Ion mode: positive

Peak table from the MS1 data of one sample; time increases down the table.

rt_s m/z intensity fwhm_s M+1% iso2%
968 605.585 2.3e1 9 - -
968 217.112 2.0e1 5 - -
968 145.961 1.5e1 8 - -
968 513.531 9.1e0 5 - -
968 576.557 3.7e1 8 - -
968 535.499 1.8e1 8 - -
968 698.675 1.5e1 3 - -
969 554.567 3.5e1 5 - -
969 618.596 3.4e1 13 - -
969 101.507 1.0e1 5 - -
969 102.074 1.0e1 8 - -
969 504.467 1.0e1 3 - -
969 702.678 2.3e1 12 - -
969 551.547 2.1e1 4 - -
969 533.508 1.4e1 3 - -
970 524.517 3.0e1 3 - -
970 512.523 2.7e1 9 - -
970 633.612 1.8e1 5 - -
970 686.662 1.7e1 7 - -
970 391.293 1.3e1 6 - -
970 651.664 1.2e1 4 - -
970 124.085 1.0e1 3 - -
970 659.651 9.1e0 5 - -
970 620.609 3.3e1 6 - -
970 534.507 2.4e1 8 - -
970 546.511 1.2e1 5 - -
971 550.539 3.2e1 4 - -
971 563.534 1.9e1 5 - -
971 157.086 1.2e1 3 - -
971 566.562 3.9e1 7 - -
971 604.593 3.3e1 6 - -
971 630.586 3.1e1 6 - -
971 678.680 2.7e1 4 - -
971 537.518 2.2e1 4 - -
971 105.958 1.5e1 3 - -
971 229.144 1.2e1 5 - -
971 694.740 1.0e1 4 - -
971 752.528 5.1e0 6 - -
972 632.611 3.6e1 7 - -
972 562.543 3.5e1 8 - -
972 642.579 1.6e1 4 - -
972 715.202 1.4e1 3 - -
972 547.496 1.4e1 3 - -
972 700.693 1.3e1 6 - -
972 548.531 2.6e1 5 - -
972 413.276 2.3e1 5 - -
972 112.520 1.9e1 8 - -
972 495.470 1.1e1 3 - -
972 101.011 1.1e1 5 - -
973 588.550 2.3e1 2 - -
973 623.513 6.1e0 4 - -
973 628.582 2.4e1 7 - -
973 100.011 1.7e1 8 - -
973 165.991 1.1e1 4 - -
974 524.527 3.2e1 3 - -
974 690.699 2.6e1 5 - -
974 528.535 9.3e0 6 - -
974 538.536 3.8e1 4 46 -
974 568.582 3.5e1 10 - -
974 510.506 2.4e1 11 - -
974 664.696 2.1e1 4 - -
974 680.689 1.9e1 6 - -
974 708.678 9.1e0 4 - -
974 105.963 7.1e0 7 - -
975 653.683 1.6e1 8 - -
975 101.511 1.3e1 6 - -
975 575.408 9.6e0 4 - -
975 241.890 8.1e0 3 - -
975 644.611 2.6e1 11 - -
975 113.019 2.0e1 5 - -
975 661.655 1.8e1 4 - -
975 542.562 1.3e1 11 - -
975 138.979 1.1e1 3 - -
975 466.436 1.1e1 4 - -
975 359.241 8.4e0 6 - -
976 650.649 3.2e1 16 - -
976 651.131 2.9e1 3 - -
976 579.565 2.6e1 4 - -
976 652.136 2.0e1 3 - -
976 555.572 1.6e1 6 - -
976 663.666 1.6e1 4 - -
976 715.191 1.3e1 3 - -
976 584.601 1.4e1 5 - -
976 259.153 1.0e1 6 - -
977 554.561 3.2e1 5 - -
977 102.127 3.0e1 4 - -
977 602.566 3.0e1 7 - -
977 526.531 2.5e1 6 - -
977 553.558 2.5e1 4 - -
977 540.554 2.4e1 7 - -
977 141.001 2.3e1 3 - -
977 532.490 1.3e1 5 - -
977 147.934 1.1e1 5 - -
977 112.089 1.0e1 3 - -
977 495.482 1.0e1 4 - -
978 618.601 3.3e1 4 - -
978 560.524 1.7e1 7 - -
978 537.524 1.1e1 3 - -
978 715.671 8.1e0 5 - -
978 105.958 1.5e1 7 - -
